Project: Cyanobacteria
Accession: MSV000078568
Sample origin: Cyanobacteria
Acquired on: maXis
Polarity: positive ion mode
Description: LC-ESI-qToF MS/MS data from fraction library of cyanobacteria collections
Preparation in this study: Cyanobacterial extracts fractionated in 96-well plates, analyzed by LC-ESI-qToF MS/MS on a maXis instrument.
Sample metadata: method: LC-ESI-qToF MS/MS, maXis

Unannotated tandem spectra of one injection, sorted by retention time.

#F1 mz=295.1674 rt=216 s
{"m_z": [122.890, 131.091, 140.919, 147.120, 149.024, 158.963, 160.133, 161.136, 163.063, 169.089, 175.077, 187.144, 214.989, 219.103, 251.126, 257.134, 257.165, 265.136, 265.781, 267.217, 274.134, 274.184, 275.198, 277.217, 293.104, 293.193, 293.244, 295.166],
 "intensity": [4, 3, 3, 4, 17, 3, 6, 4, 3, 3, 4, 4, 4, 3, 4, 4, 3, 3, 4, 4, 3, 3, 4, 4, 7, 10, 17, 100]}

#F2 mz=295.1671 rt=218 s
{"m_z": [125.063, 131.088, 142.129, 149.026, 155.049, 159.111, 160.085, 160.134, 163.063, 179.171, 183.062, 183.089, 183.159, 221.953, 233.155, 245.124, 248.149, 249.176, 256.165, 277.173, 277.217, 278.216, 292.188, 293.112, 293.172, 293.197, 293.241, 295.167],
 "intensity": [1, 1, 1, 1, 1, 1, 2, 4, 1, 1, 1, 1, 1, 1, 1, 1, 1, 1, 1, 1, 2, 1, 2, 2, 3, 1, 4, 100]}

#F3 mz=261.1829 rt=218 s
{"m_z": [58.995, 105.072, 115.054, 121.064, 132.082, 135.083, 136.067, 142.086, 144.045, 144.985, 155.088, 157.102, 171.073, 177.163, 182.110, 187.147, 188.016, 199.139, 201.123, 215.086, 215.141, 219.130, 226.055, 243.172, 253.097, 259.167, 259.281, 261.181],
 "intensity": [4, 4, 4, 4, 4, 4, 4, 6, 6, 4, 9, 4, 6, 5, 5, 4, 4, 5, 4, 5, 4, 6, 6, 5, 5, 31, 10, 100]}

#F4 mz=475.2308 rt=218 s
{"m_z": [133.062, 135.044, 142.077, 147.115, 149.059, 159.119, 165.049, 185.092, 189.095, 190.105, 197.027, 200.066, 217.122, 246.121, 249.146, 279.158, 286.157, 293.127, 295.165, 307.193, 344.195, 354.211, 366.209, 388.182, 389.191, 420.175, 473.242, 475.230],
 "intensity": [8, 7, 7, 7, 12, 7, 11, 7, 9, 7, 7, 8, 8, 11, 8, 7, 17, 7, 7, 8, 9, 7, 7, 28, 10, 12, 11, 100]}

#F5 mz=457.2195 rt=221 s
{"m_z": [125.121, 168.149, 183.124, 193.103, 207.145, 211.225, 221.105, 248.096, 260.187, 261.186, 267.182, 273.180, 335.257, 345.163, 350.134, 359.259, 379.168, 402.183, 409.152, 413.227, 421.265, 423.247, 437.235, 440.210, 454.305, 455.296, 455.421, 457.218],
 "intensity": [7, 7, 8, 7, 6, 6, 7, 7, 6, 9, 7, 8, 6, 6, 9, 6, 6, 7, 7, 7, 8, 8, 6, 8, 6, 8, 9, 100]}

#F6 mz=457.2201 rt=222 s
{"m_z": [119.095, 132.998, 135.062, 185.057, 193.195, 199.032, 203.178, 205.091, 211.121, 231.136, 257.166, 261.181, 287.104, 291.130, 292.128, 297.156, 315.228, 328.104, 342.186, 360.195, 387.224, 413.223, 418.193, 422.263, 439.213, 440.722, 442.310, 457.218],
 "intensity": [5, 5, 5, 5, 5, 5, 6, 6, 7, 5, 6, 7, 5, 6, 5, 5, 5, 6, 5, 5, 5, 12, 5, 7, 8, 5, 7, 100]}

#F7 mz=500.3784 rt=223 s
{"m_z": [74.994, 121.062, 181.086, 187.118, 221.199, 232.066, 242.124, 248.149, 249.027, 259.174, 261.182, 261.742, 262.184, 284.168, 299.135, 305.209, 313.133, 319.066, 359.116, 381.750, 388.118, 399.207, 409.260, 418.201, 434.275, 458.213, 497.262, 498.268],
 "intensity": [5, 5, 5, 5, 5, 6, 6, 5, 5, 11, 100, 6, 21, 5, 5, 5, 5, 5, 6, 5, 5, 5, 5, 6, 5, 5, 5, 6]}

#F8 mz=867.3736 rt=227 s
{"m_z": [121.101, 339.163, 378.271, 408.266, 437.190, 438.195, 448.850, 449.229, 450.229, 453.167, 453.303, 454.170, 454.254, 455.170, 456.145, 456.175, 457.221, 458.221, 463.237, 493.736, 521.261, 537.071, 589.032, 650.248, 791.224, 821.206],
 "intensity": [3, 3, 2, 2, 10, 6, 2, 3, 2, 100, 2, 28, 2, 14, 2, 4, 6, 3, 2, 3, 3, 2, 2, 2, 3, 2]}

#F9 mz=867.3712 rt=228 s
{"m_z": [437.194, 438.192, 453.167, 454.173, 454.228, 455.167, 456.169, 471.199, 822.342],
 "intensity": [13, 3, 100, 31, 2, 14, 5, 2, 2]}

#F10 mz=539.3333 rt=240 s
{"m_z": [123.122, 161.136, 205.167, 249.186, 251.165, 252.168, 265.078, 273.146, 274.150, 275.127, 286.178, 287.157, 289.177, 290.179, 291.121, 291.160, 291.186, 297.194, 307.185, 325.135, 404.220, 480.500, 491.034, 497.258, 507.170, 520.249, 520.810, 539.332],
 "intensity": [7, 7, 6, 17, 15, 6, 6, 100, 23, 7, 12, 7, 72, 18, 9, 23, 19, 6, 8, 9, 11, 7, 6, 6, 10, 7, 6, 6]}

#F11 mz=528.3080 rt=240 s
{"m_z": [93.069, 105.076, 154.089, 169.968, 190.170, 206.095, 249.184, 259.133, 261.183, 262.186, 263.186, 274.169, 275.158, 276.162, 277.183, 279.191, 280.094, 289.177, 290.181, 291.187, 295.128, 295.232, 307.131, 309.125, 361.177, 396.199, 401.217, 403.733],
 "intensity": [7, 8, 9, 7, 8, 7, 11, 9, 100, 16, 9, 8, 10, 15, 7, 8, 8, 73, 19, 9, 12, 7, 8, 11, 8, 7, 8, 7]}

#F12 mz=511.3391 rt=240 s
{"m_z": [119.104, 125.991, 139.106, 147.132, 172.062, 181.072, 217.155, 247.100, 249.184, 259.135, 261.183, 262.186, 262.709, 263.125, 273.146, 274.150, 275.157, 279.187, 291.153, 307.119, 340.208, 353.182, 389.192, 399.247, 429.264, 469.167, 492.371, 509.272],
 "intensity": [4, 6, 4, 4, 4, 4, 4, 4, 7, 4, 100, 29, 5, 5, 51, 6, 11, 10, 9, 5, 4, 4, 4, 4, 4, 4, 4, 6]}

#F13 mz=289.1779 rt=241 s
{"m_z": [125.098, 131.087, 133.103, 137.133, 143.085, 147.114, 149.099, 149.134, 157.102, 159.115, 161.131, 171.117, 173.137, 177.158, 185.133, 187.148, 204.179, 213.163, 227.144, 241.192, 251.170, 265.221, 269.226, 270.229, 271.229, 273.147, 287.237, 289.178],
 "intensity": [9, 16, 22, 16, 15, 13, 23, 11, 11, 12, 13, 16, 18, 19, 10, 14, 10, 25, 10, 13, 10, 9, 100, 20, 12, 13, 59, 86]}

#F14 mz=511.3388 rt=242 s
{"m_z": [131.082, 138.036, 153.063, 189.095, 221.190, 231.181, 249.184, 250.215, 261.182, 262.186, 263.197, 272.170, 273.144, 273.180, 274.146, 275.157, 277.152, 277.175, 297.116, 377.261, 378.272, 381.233, 386.277, 392.039, 461.273, 467.306, 493.351, 509.318],
 "intensity": [10, 11, 10, 14, 17, 12, 12, 11, 100, 29, 10, 16, 41, 11, 10, 25, 12, 19, 12, 24, 12, 13, 13, 10, 11, 10, 11, 18]}

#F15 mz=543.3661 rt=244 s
{"m_z": [139.106, 161.133, 220.144, 221.191, 249.074, 259.166, 261.182, 262.184, 263.193, 279.193, 289.153, 304.188, 305.172, 306.174, 307.175, 307.675, 315.188, 316.201, 323.182, 379.185, 422.268, 423.266, 426.280, 426.786, 435.233, 472.076, 483.152, 543.362],
 "intensity": [5, 3, 4, 8, 3, 5, 100, 15, 3, 6, 3, 4, 80, 11, 8, 3, 4, 4, 10, 3, 5, 4, 7, 3, 4, 3, 4, 9]}

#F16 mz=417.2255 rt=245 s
{"m_z": [125.099, 136.054, 136.070, 150.072, 151.110, 175.077, 181.123, 203.178, 221.192, 256.136, 289.242, 292.132, 292.234, 295.159, 296.163, 297.181, 307.124, 325.159, 338.183, 355.162, 373.191, 376.759, 377.260, 395.273, 399.763, 415.215, 415.227, 417.225],
 "intensity": [8, 10, 9, 9, 9, 10, 9, 14, 20, 9, 9, 8, 9, 12, 10, 9, 16, 9, 10, 14, 14, 9, 10, 9, 9, 10, 21, 100]}

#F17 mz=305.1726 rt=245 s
{"m_z": [88.969, 119.086, 123.117, 130.074, 133.102, 139.110, 180.984, 187.109, 201.162, 203.177, 204.097, 235.164, 244.143, 257.229, 259.138, 261.182, 262.187, 263.186, 274.138, 276.168, 279.202, 280.197, 295.161, 296.688, 303.156, 303.197, 303.230, 305.171],
 "intensity": [3, 4, 5, 6, 4, 8, 3, 4, 3, 5, 4, 4, 4, 4, 4, 42, 91, 6, 5, 4, 6, 5, 4, 4, 4, 13, 17, 100]}

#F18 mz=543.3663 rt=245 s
{"m_z": [111.120, 147.117, 221.196, 241.069, 249.146, 261.184, 262.188, 279.200, 280.190, 287.097, 289.178, 290.179, 291.191, 303.154, 305.101, 305.171, 306.175, 307.187, 323.184, 324.189, 325.185, 326.196, 402.753, 426.285, 459.246, 483.178, 498.989, 543.364],
 "intensity": [6, 11, 7, 7, 6, 100, 16, 6, 6, 6, 8, 8, 7, 6, 6, 84, 17, 12, 10, 14, 8, 7, 6, 6, 11, 6, 6, 8]}

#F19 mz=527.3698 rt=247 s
{"m_z": [156.099, 159.116, 187.030, 191.068, 221.209, 250.204, 257.155, 258.162, 259.131, 261.182, 262.084, 262.188, 263.158, 263.180, 265.205, 288.332, 289.177, 290.180, 291.193, 297.101, 307.182, 380.695, 391.268, 395.257, 396.248, 405.717, 441.917],
 "intensity": [2, 4, 2, 4, 2, 2, 3, 2, 2, 9, 2, 3, 3, 3, 3, 3, 100, 19, 17, 2, 3, 2, 3, 4, 4, 2, 2]}

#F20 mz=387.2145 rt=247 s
{"m_z": [105.072, 106.078, 136.991, 139.034, 149.024, 161.062, 193.128, 211.145, 222.102, 235.122, 238.091, 245.099, 256.187, 273.190, 275.071, 287.161, 287.201, 297.180, 309.297, 325.187, 343.199, 343.228, 344.215, 348.160, 349.181, 367.155, 385.236, 387.211],
 "intensity": [12, 10, 9, 10, 9, 9, 12, 8, 10, 9, 9, 9, 9, 10, 11, 15, 8, 9, 10, 9, 12, 9, 8, 8, 10, 10, 15, 100]}

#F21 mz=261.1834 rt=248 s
{"m_z": [78.893, 121.099, 122.985, 126.053, 133.090, 140.988, 145.095, 151.113, 152.029, 157.125, 159.079, 173.132, 189.161, 201.163, 202.166, 203.140, 205.093, 210.896, 219.176, 225.045, 227.199, 232.830, 238.100, 239.124, 243.181, 250.184, 259.168, 261.182],
 "intensity": [8, 7, 8, 11, 6, 6, 7, 7, 7, 7, 6, 6, 6, 8, 8, 10, 6, 6, 13, 7, 6, 6, 8, 6, 9, 10, 29, 100]}

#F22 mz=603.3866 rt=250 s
{"m_z": [199.147, 210.090, 243.240, 261.118, 288.160, 289.178, 289.238, 290.179, 291.183, 293.204, 302.133, 317.136, 327.183, 334.169, 335.184, 336.194, 337.195, 337.242, 338.201, 339.192, 341.205, 357.161, 377.969, 435.889, 440.237, 535.282, 589.291, 601.406],
 "intensity": [5, 5, 6, 6, 5, 100, 8, 33, 10, 6, 5, 5, 6, 5, 5, 5, 18, 5, 16, 7, 11, 6, 5, 6, 5, 5, 5, 6]}

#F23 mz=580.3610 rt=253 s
{"m_z": [131.993, 169.109, 223.103, 278.166, 287.181, 289.176, 289.333, 290.183, 291.196, 293.191, 313.180, 314.172, 315.175, 317.244, 325.209, 326.826, 329.107, 330.198, 331.189, 343.233, 411.038, 429.243, 440.768, 445.119, 466.262, 517.287, 544.424, 563.151],
 "intensity": [5, 5, 6, 7, 6, 100, 5, 30, 7, 5, 5, 12, 9, 5, 5, 5, 5, 11, 9, 5, 6, 5, 7, 5, 5, 5, 6, 6]}

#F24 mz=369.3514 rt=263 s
{"m_z": [105.078, 107.051, 109.099, 125.130, 136.976, 137.095, 159.081, 161.130, 175.077, 187.147, 191.178, 228.027, 231.211, 243.210, 247.243, 252.193, 287.322, 289.176, 290.181, 293.238, 295.173, 327.084, 327.192, 337.146, 350.264, 367.158, 367.191, 369.346],
 "intensity": [12, 15, 8, 8, 11, 10, 10, 15, 8, 8, 9, 8, 8, 14, 8, 8, 9, 100, 28, 8, 9, 8, 9, 8, 9, 9, 10, 24]}

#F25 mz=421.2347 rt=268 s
{"m_z": [117.049, 121.099, 131.089, 147.060, 157.097, 169.038, 174.028, 194.111, 207.033, 210.105, 221.113, 263.122, 267.120, 267.211, 289.177, 291.062, 297.115, 308.185, 343.221, 360.112, 361.703, 389.726, 399.254, 404.245, 405.235, 418.754, 419.234, 421.231],
 "intensity": [7, 6, 8, 6, 8, 7, 7, 7, 7, 7, 6, 8, 7, 7, 13, 7, 7, 8, 23, 6, 8, 7, 10, 45, 8, 8, 12, 100]}

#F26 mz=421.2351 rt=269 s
{"m_z": [95.049, 131.087, 140.959, 189.003, 189.175, 203.016, 217.125, 237.149, 257.223, 266.148, 267.055, 281.013, 319.902, 322.191, 336.216, 341.965, 343.222, 344.229, 345.245, 353.201, 375.212, 383.213, 392.213, 393.199, 399.020, 404.244, 419.242, 421.235],
 "intensity": [7, 7, 6, 6, 7, 6, 6, 8, 6, 8, 7, 6, 6, 6, 7, 6, 14, 10, 7, 6, 7, 6, 7, 6, 7, 13, 9, 100]}

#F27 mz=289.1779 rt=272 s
{"m_z": [116.003, 121.102, 136.974, 160.136, 163.115, 168.077, 171.114, 175.156, 197.125, 199.153, 230.958, 243.206, 246.137, 248.108, 255.173, 256.139, 263.048, 263.203, 266.116, 268.113, 269.111, 269.224, 270.238, 273.180, 273.219, 287.240, 287.279, 289.177],
 "intensity": [4, 3, 4, 6, 4, 4, 4, 3, 4, 5, 6, 4, 4, 4, 5, 4, 4, 3, 4, 3, 5, 11, 5, 6, 6, 8, 4, 100]}

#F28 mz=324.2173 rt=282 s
{"m_z": [119.090, 126.058, 145.100, 147.094, 149.140, 157.100, 171.121, 175.151, 185.130, 201.106, 202.177, 207.156, 210.044, 232.167, 233.153, 246.185, 263.170, 268.051, 270.222, 274.178, 275.182, 276.141, 277.216, 279.225, 289.154, 292.190, 293.193, 324.216],
 "intensity": [5, 6, 6, 7, 5, 9, 5, 5, 5, 7, 5, 6, 6, 13, 6, 8, 9, 6, 7, 14, 12, 7, 7, 6, 5, 56, 20, 100]}

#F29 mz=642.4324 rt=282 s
{"m_z": [107.082, 165.023, 221.009, 223.168, 227.043, 227.109, 234.195, 291.079, 325.219, 326.207, 328.188, 329.185, 337.198, 338.201, 339.204, 340.301, 344.169, 349.185, 365.136, 366.216, 420.238, 509.795, 524.318, 530.602, 564.315, 601.147, 608.742, 609.405],
 "intensity": [3, 3, 3, 4, 4, 4, 5, 3, 4, 4, 19, 4, 100, 31, 4, 3, 4, 3, 3, 3, 3, 4, 3, 4, 4, 3, 4, 3]}

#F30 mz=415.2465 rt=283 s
{"m_z": [100.110, 105.068, 119.084, 133.067, 133.101, 159.124, 181.048, 202.171, 233.179, 263.074, 271.207, 272.102, 294.203, 295.167, 299.145, 305.183, 337.199, 338.202, 372.254, 373.180, 378.213, 383.120, 390.186, 392.705, 393.207, 401.237, 413.261, 415.242],
 "intensity": [9, 7, 8, 23, 14, 7, 8, 8, 7, 8, 7, 10, 8, 10, 7, 10, 100, 30, 8, 8, 8, 8, 9, 9, 11, 8, 14, 14]}

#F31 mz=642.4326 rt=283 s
{"m_z": [99.048, 265.127, 268.977, 275.203, 277.181, 328.187, 328.229, 329.192, 335.193, 335.221, 337.197, 338.202, 339.079, 339.165, 339.199, 342.204, 346.058, 359.216, 361.239, 413.263, 454.173, 465.133, 470.245, 508.228, 517.724, 560.074, 561.893, 597.188],
 "intensity": [3, 3, 3, 3, 5, 15, 3, 5, 3, 5, 100, 20, 3, 3, 3, 3, 3, 3, 5, 3, 3, 3, 3, 3, 3, 3, 3, 3]}

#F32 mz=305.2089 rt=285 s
{"m_z": [105.068, 109.103, 112.038, 121.101, 135.119, 139.076, 147.117, 149.038, 185.133, 187.143, 203.181, 221.192, 229.037, 232.167, 233.154, 236.047, 257.225, 259.167, 259.241, 269.225, 271.165, 285.218, 286.226, 288.242, 292.700, 303.112, 303.193, 305.209],
 "intensity": [4, 3, 3, 4, 3, 3, 4, 4, 3, 3, 10, 3, 4, 4, 5, 3, 4, 10, 4, 3, 3, 3, 3, 4, 3, 6, 26, 100]}

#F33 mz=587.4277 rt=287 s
{"m_z": [158.971, 169.103, 240.057, 247.128, 258.073, 259.164, 260.171, 300.200, 302.795, 303.194, 304.160, 304.196, 305.208, 306.212, 306.250, 307.100, 308.238, 309.360, 323.225, 337.197, 344.221, 447.275, 458.262, 487.264, 514.529, 531.282, 585.279, 585.354],
 "intensity": [4, 4, 3, 3, 3, 12, 4, 3, 3, 25, 3, 5, 100, 30, 4, 3, 4, 3, 4, 8, 4, 4, 4, 3, 3, 4, 3, 4]}

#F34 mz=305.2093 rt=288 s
{"m_z": [97.993, 105.078, 121.100, 146.125, 151.116, 159.116, 169.123, 191.147, 192.189, 197.162, 201.165, 212.236, 215.160, 233.167, 257.150, 258.118, 259.166, 259.238, 260.170, 271.185, 272.139, 279.102, 280.044, 285.220, 303.154, 303.194, 303.231, 305.209],
 "intensity": [2, 2, 3, 2, 2, 2, 1, 2, 2, 2, 2, 2, 3, 2, 2, 2, 7, 2, 2, 2, 2, 2, 2, 4, 2, 56, 6, 100]}

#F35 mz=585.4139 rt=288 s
{"m_z": [160.115, 166.058, 199.049, 210.096, 233.116, 243.079, 259.163, 273.148, 289.144, 301.143, 302.937, 303.192, 303.252, 304.195, 305.208, 306.214, 309.140, 317.185, 321.188, 331.206, 337.207, 403.237, 412.120, 453.250, 455.209, 539.176, 540.883, 552.294],
 "intensity": [5, 7, 6, 6, 5, 5, 7, 6, 5, 6, 7, 100, 5, 29, 97, 34, 5, 7, 5, 6, 5, 5, 7, 7, 7, 6, 7, 6]}

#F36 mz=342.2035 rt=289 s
{"m_z": [130.079, 133.113, 134.072, 145.102, 161.128, 173.099, 187.103, 189.123, 189.862, 191.107, 192.109, 201.166, 211.110, 211.148, 262.941, 263.125, 268.175, 271.014, 272.185, 291.221, 300.203, 302.220, 303.194, 304.216, 305.279, 325.144, 340.227, 342.204],
 "intensity": [10, 8, 9, 11, 7, 10, 8, 8, 7, 38, 8, 13, 10, 8, 7, 7, 9, 9, 9, 8, 9, 9, 50, 11, 9, 16, 8, 100]}

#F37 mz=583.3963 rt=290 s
{"m_z": [182.938, 197.133, 204.094, 211.115, 226.818, 257.146, 259.167, 261.154, 271.086, 289.160, 301.136, 303.193, 304.194, 305.172, 305.212, 314.212, 316.229, 321.202, 342.209, 344.051, 370.777, 386.226, 398.722, 400.675, 429.820, 431.191, 452.428, 498.048],
 "intensity": [7, 8, 8, 7, 8, 8, 9, 7, 9, 8, 14, 100, 17, 10, 18, 9, 7, 7, 7, 8, 8, 9, 10, 8, 7, 8, 8, 8]}

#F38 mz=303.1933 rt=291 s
{"m_z": [133.104, 145.038, 149.094, 155.116, 160.124, 163.113, 173.116, 177.123, 187.147, 201.163, 202.871, 207.099, 213.097, 215.140, 244.171, 249.145, 257.155, 262.184, 264.949, 269.233, 278.082, 289.922, 295.215, 296.176, 301.083, 301.128, 301.212, 303.193],
 "intensity": [5, 5, 4, 5, 5, 4, 4, 4, 4, 5, 5, 4, 6, 4, 5, 4, 8, 5, 4, 5, 6, 5, 4, 5, 4, 8, 4, 100]}

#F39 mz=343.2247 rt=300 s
{"m_z": [109.103, 111.045, 134.111, 145.107, 151.078, 160.129, 161.097, 169.066, 177.171, 181.115, 188.114, 195.141, 211.063, 211.144, 229.114, 233.173, 256.126, 265.072, 265.169, 273.170, 277.176, 278.180, 305.188, 312.662, 325.212, 340.869, 341.208, 343.225],
 "intensity": [2, 2, 2, 3, 2, 3, 2, 3, 2, 2, 3, 2, 3, 2, 2, 2, 3, 2, 3, 2, 3, 4, 3, 2, 3, 3, 14, 100]}

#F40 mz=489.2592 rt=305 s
{"m_z": [143.108, 150.097, 162.031, 178.947, 204.163, 213.141, 215.004, 233.152, 267.169, 269.222, 296.920, 320.165, 321.252, 322.184, 329.088, 332.157, 333.260, 349.163, 360.225, 372.154, 374.218, 401.161, 406.179, 415.214, 448.163, 487.237, 487.313, 489.259],
 "intensity": [9, 10, 12, 11, 10, 10, 11, 10, 9, 9, 9, 9, 10, 10, 11, 12, 10, 11, 10, 9, 9, 15, 9, 12, 9, 29, 11, 100]}

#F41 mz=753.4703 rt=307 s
{"m_z": [82.015, 120.076, 143.111, 299.201, 300.169, 301.144, 301.178, 302.147, 303.194, 304.196, 305.133, 305.206, 307.228, 312.122, 341.215, 371.230, 417.217, 434.296, 467.200, 473.266, 474.268, 475.274, 532.094, 577.247, 593.067, 621.838, 750.412, 753.470],
 "intensity": [3, 3, 3, 3, 3, 7, 2, 4, 100, 22, 3, 3, 4, 3, 3, 3, 3, 3, 3, 53, 19, 6, 3, 3, 3, 3, 3, 3]}

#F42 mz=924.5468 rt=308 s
{"m_z": [226.091, 243.100, 246.925, 333.958, 384.832, 441.224, 451.298, 454.938, 469.301, 470.293, 471.351, 473.266, 474.269, 475.216, 475.270, 476.283, 478.280, 479.137, 495.317, 515.322, 564.273, 565.101, 606.788, 645.342, 858.265, 922.011, 922.141, 923.015],
 "intensity": [2, 2, 2, 3, 2, 2, 2, 2, 2, 2, 3, 100, 23, 3, 7, 6, 6, 2, 2, 2, 3, 2, 2, 3, 2, 18, 2, 4]}

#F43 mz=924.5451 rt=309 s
{"m_z": [428.843, 473.265, 473.401, 474.267, 475.273, 475.510, 476.272, 478.256, 491.278, 544.330, 608.340, 790.001, 910.538, 922.010, 923.002],
 "intensity": [2, 100, 2, 44, 5, 2, 4, 2, 2, 2, 2, 3, 2, 11, 5]}

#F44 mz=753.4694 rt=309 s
{"m_z": [123.082, 189.158, 191.137, 235.980, 257.157, 259.023, 299.118, 302.185, 303.068, 303.145, 303.193, 303.265, 304.196, 305.170, 305.202, 307.187, 327.196, 392.126, 405.329, 409.200, 414.251, 428.180, 471.376, 473.268, 474.268, 475.275, 731.311, 735.439],
 "intensity": [3, 3, 3, 3, 3, 3, 3, 3, 3, 3, 100, 3, 12, 8, 11, 3, 4, 3, 3, 3, 4, 3, 4, 38, 19, 10, 3, 4]}

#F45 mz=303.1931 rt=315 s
{"m_z": [79.946, 91.053, 109.103, 131.087, 161.128, 164.970, 177.166, 182.081, 185.134, 192.104, 193.098, 196.001, 207.136, 208.088, 213.129, 219.170, 243.286, 258.133, 258.972, 261.190, 262.188, 271.158, 284.201, 285.220, 285.249, 301.129, 301.216, 303.192],
 "intensity": [5, 5, 5, 5, 6, 5, 5, 7, 6, 5, 5, 5, 6, 7, 5, 5, 5, 6, 5, 12, 5, 7, 5, 10, 5, 7, 12, 100]}

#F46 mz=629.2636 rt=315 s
{"m_z": [217.090, 220.941, 223.150, 225.104, 231.133, 245.071, 254.902, 268.142, 285.188, 301.166, 303.192, 304.194, 305.200, 336.687, 344.209, 345.240, 349.057, 349.151, 349.210, 350.067, 359.225, 379.018, 412.891, 423.241, 441.219, 463.173, 549.071, 600.308],
 "intensity": [8, 6, 8, 6, 6, 6, 6, 6, 7, 7, 100, 13, 7, 6, 7, 7, 63, 6, 9, 8, 6, 6, 6, 6, 6, 6, 6, 8]}

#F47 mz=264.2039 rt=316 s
{"m_z": [95.084, 105.070, 107.084, 119.087, 130.041, 133.101, 134.107, 143.086, 145.100, 147.081, 157.994, 167.106, 168.111, 173.132, 175.150, 187.114, 189.165, 190.167, 193.124, 202.016, 203.179, 217.160, 218.163, 231.048, 235.168, 236.978, 262.222, 264.204],
 "intensity": [18, 39, 27, 22, 20, 37, 26, 31, 31, 33, 18, 26, 21, 20, 31, 18, 74, 34, 31, 20, 19, 100, 28, 19, 40, 20, 18, 44]}

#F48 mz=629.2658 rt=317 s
{"m_z": [113.090, 128.954, 182.108, 216.785, 218.956, 256.104, 257.154, 264.923, 270.988, 299.156, 303.192, 304.196, 340.168, 347.218, 349.060, 349.221, 350.062, 350.231, 351.140, 371.149, 373.307, 407.202, 449.167, 452.860, 469.322, 540.068, 549.165, 626.394],
 "intensity": [8, 6, 7, 10, 8, 8, 7, 6, 7, 7, 100, 20, 7, 7, 47, 9, 10, 7, 6, 7, 7, 7, 7, 8, 7, 7, 8, 9]}

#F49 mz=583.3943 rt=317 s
{"m_z": [133.987, 175.080, 207.159, 215.145, 242.283, 244.287, 250.175, 260.168, 261.144, 265.173, 272.963, 301.128, 301.163, 303.193, 304.196, 316.966, 321.206, 349.059, 359.078, 384.223, 449.272, 465.270, 500.191, 503.901, 510.178, 533.715, 542.253, 577.251],
 "intensity": [9, 8, 8, 9, 15, 7, 15, 10, 9, 7, 8, 8, 7, 100, 31, 8, 7, 10, 7, 8, 8, 7, 8, 7, 12, 8, 9, 8]}

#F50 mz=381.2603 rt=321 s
{"m_z": [135.115, 139.114, 161.136, 163.106, 168.092, 180.040, 183.119, 187.158, 207.056, 215.171, 231.130, 244.212, 252.111, 259.231, 269.196, 294.152, 303.196, 313.172, 319.187, 321.142, 323.152, 324.126, 325.248, 354.096, 360.663, 365.258, 366.251, 381.260],
 "intensity": [12, 13, 11, 10, 9, 13, 11, 9, 9, 10, 9, 9, 9, 11, 9, 11, 17, 12, 12, 9, 10, 9, 12, 11, 11, 11, 10, 100]}

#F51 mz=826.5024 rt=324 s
{"m_z": [111.120, 307.913, 361.170, 373.231, 374.180, 374.208, 375.257, 376.225, 377.226, 378.236, 379.197, 379.689, 380.212, 381.256, 403.249, 404.244, 448.256, 467.332, 473.265, 474.266, 475.273, 478.239, 479.236, 515.271, 564.882, 613.568, 688.370, 823.478],
 "intensity": [3, 3, 4, 7, 3, 6, 6, 27, 10, 4, 4, 3, 3, 4, 3, 4, 3, 3, 100, 52, 7, 4, 3, 3, 4, 3, 3, 3]}
